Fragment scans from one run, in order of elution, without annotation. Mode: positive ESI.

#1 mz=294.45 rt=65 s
70.13:14 74.13:8 83.13:9 84.16:13 111.15:9 128.20:8 132.10:15 212.30:8 244.36:22 262.39:74 276.42:22 294.42:48 294.45:40 294.46:100

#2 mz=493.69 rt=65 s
126.18:3 173.54:3 269.38:3 293.40:2 347.49:9 361.52:17 362.52:2 401.55:2 419.62:2 420.65:3 437.69:3 463.70:2 493.69:100 493.73:2

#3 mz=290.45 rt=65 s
86.15:8 111.15:9 122.18:14 126.18:10 140.21:22 152.22:8 214.32:35 232.31:18 250.33:9 258.39:100 290.41:12 290.43:53 290.45:53 290.46:45

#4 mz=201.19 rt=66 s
70.13:16 81.15:5 95.18:5 114.08:10 116.09:16 123.20:5 132.11:100 134.12:7 150.13:56 156.13:7 160.13:20 173.17:10 178.16:23 201.27:6

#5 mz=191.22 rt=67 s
63.09:6 65.10:100 73.06:6 83.13:3 85.11:4 93.13:40 99.10:39 111.15:4 113.15:3 129.14:32 191.22:21 191.27:4 191.30:3 191.31:6

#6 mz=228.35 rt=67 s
80.13:19 88.13:14 95.18:14 120.09:14 122.22:48 126.14:12 126.18:15 150.24:25 168.27:75 210.32:14 228.33:13 228.35:100 228.39:29 228.46:33

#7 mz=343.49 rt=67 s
193.29:2 247.35:3 251.35:2 253.37:4 255.35:7 282.40:6 283.41:8 284.42:2 297.40:10 297.44:9 310.42:7 311.43:3 328.45:7 343.49:100

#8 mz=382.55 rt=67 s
84.13:9 96.14:7 98.16:12 111.15:7 126.18:41 138.19:100 144.21:46 168.23:32 186.26:63 190.30:12 204.29:90 205.29:9 332.46:7 382.59:9

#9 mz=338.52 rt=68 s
74.13:27 85.11:10 88.16:13 98.16:13 118.20:23 142.23:11 144.24:21 160.26:76 174.28:10 204.34:15 306.46:33 320.49:28 338.50:20 338.52:100

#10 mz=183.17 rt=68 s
57.00:15 73.01:11 91.04:8 98.07:5 114.08:100 119.09:4 123.20:4 132.10:18 142.10:18 160.13:7 183.29:4

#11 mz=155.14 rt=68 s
67.12:4 73.01:87 81.15:3 91.04:70 95.14:5 109.07:11 114.08:100 127.20:3 132.11:26 155.14:2 155.19:3 155.31:3

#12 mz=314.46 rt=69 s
73.10:31 85.11:50 97.12:58 115.15:58 127.16:77 133.18:46 139.18:26 149.21:55 211.27:29 229.30:99 252.41:45 265.35:100 314.47:54 314.50:62

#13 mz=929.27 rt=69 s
116.13:9 124.39:10 124.48:9 129.56:9 145.19:10 173.54:100 173.55:29 196.25:9 200.85:10 244.58:12 280.63:10 309.42:14 356.50:11 554.62:13

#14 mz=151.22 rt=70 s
67.12:5 78.08:8 87.09:15 89.15:100 95.18:8 98.61:10 105.17:5 114.08:13 123.20:10 133.22:4 151.23:8 151.24:9 151.25:5 151.26:25

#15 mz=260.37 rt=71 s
94.16:5 122.18:7 136.21:7 152.22:24 154.24:13 160.26:9 164.23:7 182.26:15 186.26:6 200.29:8 212.30:5 214.32:32 224.31:14 260.37:100

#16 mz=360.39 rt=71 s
85.11:9 139.22:8 163.24:11 173.54:8 173.55:20 242.25:11 256.28:11 301.44:10 314.34:12 317.33:9 332.37:8 360.48:15 360.51:41 360.54:100

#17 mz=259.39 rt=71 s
122.18:18 124.20:14 136.21:24 152.22:75 154.24:39 160.26:31 164.23:21 182.26:43 186.26:25 200.29:25 212.30:15 214.32:100 224.31:41 259.39:16

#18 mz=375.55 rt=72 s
184.27:3 244.35:4 256.36:5 257.37:5 283.41:4 310.42:5 311.43:3 315.43:3 316.44:9 331.48:16 332.48:3 342.48:4 360.51:4 375.55:100

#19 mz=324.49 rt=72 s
74.13:15 84.13:15 87.13:31 98.16:16 115.19:11 130.22:61 146.23:19 260.37:17 274.40:13 292.43:100 324.47:17 324.49:76 324.50:66 324.54:18

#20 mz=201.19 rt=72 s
70.13:7 81.15:7 95.18:6 114.08:9 116.09:15 123.20:6 130.22:16 132.11:100 134.12:8 150.13:59 160.13:20 173.17:11 178.16:25 201.30:6

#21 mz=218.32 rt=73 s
84.13:34 96.14:23 98.16:22 99.14:12 115.09:32 126.18:48 138.19:100 140.21:15 158.24:21 177.15:52 182.26:17 218.30:13 218.33:85 218.37:13

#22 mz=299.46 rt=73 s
138.19:2 193.29:2 224.34:15 225.35:15 239.38:9 252.36:21 253.37:14 254.13:2 255.35:5 267.40:2 281.43:2 284.42:11 299.46:100 299.50:2

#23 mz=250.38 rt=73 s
105.14:14 126.18:13 128.20:12 138.19:26 160.26:13 200.29:11 204.28:16 218.32:17 232.31:44 250.33:12 250.36:40 250.38:13 250.39:100 250.43:26

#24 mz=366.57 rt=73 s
83.13:26 88.16:41 98.16:21 111.15:21 112.19:36 113.17:19 132.23:24 156.26:18 174.29:60 179.21:24 188.31:49 366.52:44 366.55:55 366.58:100

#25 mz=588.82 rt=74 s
111.15:5 138.19:5 173.54:28 200.29:6 204.29:7 204.33:7 233.32:7 293.40:70 294.41:15 343.49:9 361.52:12 570.79:18 571.80:8 588.82:100

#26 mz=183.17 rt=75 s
57.00:13 73.01:22 91.04:12 95.18:3 109.07:2 114.08:100 119.09:7 123.20:4 132.11:60 137.09:2 142.10:12 142.12:2 155.14:8 160.13:20

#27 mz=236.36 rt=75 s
126.18:6 138.19:7 149.12:4 176.28:3 177.15:5 190.19:6 195.28:7 201.27:7 204.29:4 208.22:6 218.33:6 236.33:11 236.36:100 236.40:81

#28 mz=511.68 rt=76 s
85.11:9 97.12:9 131.16:10 173.54:9 199.26:12 215.28:10 217.29:12 233.31:12 243.33:10 261.36:14 287.40:23 493.65:39 494.66:16 511.68:100

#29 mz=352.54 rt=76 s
74.13:25 88.16:18 98.16:30 116.19:18 118.20:22 132.23:11 134.21:14 142.23:22 160.26:19 174.29:100 320.49:16 352.49:11 352.53:39 352.55:54

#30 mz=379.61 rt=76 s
71.16:5 84.13:3 105.14:6 126.18:5 138.19:3 173.54:3 188.31:4 217.32:3 232.31:75 233.31:13 250.33:100 251.34:15 379.53:15 379.57:7

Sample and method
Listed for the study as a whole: Synechococcus, environmental samples
MS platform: Orbitrap ID-X
Study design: Interlaboratory comparison of LC-MS analysis of marine dissolved organic matter and algal extracts. Samples include algal extracts (A), a mixture (M), and dilutions/mixtures thereof, with blanks and QC mixes measured in triplicate in positive mode.
This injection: material: marine dissolved organic matter; method: Orbitrap ID-X, positive mode, MS2; extract: PPL solid-phase extraction
Study: DOM Interlab-LCMS 2021 - lab13
